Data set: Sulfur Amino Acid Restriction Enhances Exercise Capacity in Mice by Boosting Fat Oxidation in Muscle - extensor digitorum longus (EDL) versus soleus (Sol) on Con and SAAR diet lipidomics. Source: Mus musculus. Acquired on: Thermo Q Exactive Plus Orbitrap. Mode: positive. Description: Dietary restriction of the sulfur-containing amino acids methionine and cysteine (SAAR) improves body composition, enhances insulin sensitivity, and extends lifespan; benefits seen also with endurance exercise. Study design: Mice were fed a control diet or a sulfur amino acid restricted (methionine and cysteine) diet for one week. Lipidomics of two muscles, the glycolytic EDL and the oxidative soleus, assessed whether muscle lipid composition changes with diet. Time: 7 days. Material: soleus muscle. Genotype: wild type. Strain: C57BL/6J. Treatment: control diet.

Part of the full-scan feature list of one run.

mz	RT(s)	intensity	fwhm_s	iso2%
466.264	368	6.8e6	39	-
316.247	371	4.7e6	10	-
392.227	374	9.5e6	18	-
448.290	374	4.8e6	18	-
420.258	374	3.8e6	50	-
474.305	374	3.8e6	21	-
313.179	377	8.4e6	13	-
331.189	377	4.3e6	13	-
596.327	381	3.7e6	29	-
584.327	382	1.2e7	25	4
368.278	382	8.5e6	10	-
598.342	382	4.0e6	25	-
510.290	385	2.3e7	12	4
288.289	385	1.1e7	11	-
315.158	385	7.7e6	10	-
822.431	385	7.2e6	10	9
642.368	385	3.8e6	22	-
748.394	387	1.8e7	10	8
347.184	387	7.8e6	11	-
522.290	388	5.0e6	26	-
674.358	389	4.2e7	10	7
346.221	389	1.2e7	14	-
482.259	389	6.6e6	11	-
568.332	389	5.8e6	21	-
679.313	389	5.5e6	10	-
448.253	389	5.0e6	29	-
524.306	389	4.9e6	24	-
492.316	391	5.1e6	12	-
512.306	391	4.6e6	12	-
464.284	391	4.6e6	14	-
518.332	391	4.2e6	22	-
600.322	392	8.3e7	11	6
436.253	392	4.0e7	12	3
605.277	392	9.8e6	10	-
318.190	392	6.9e6	15	-
732.400	392	6.8e6	12	-
682.399	392	4.8e6	12	-
658.363	393	8.5e6	14	-
408.222	395	8.1e6	11	-
582.347	395	6.1e6	10	-
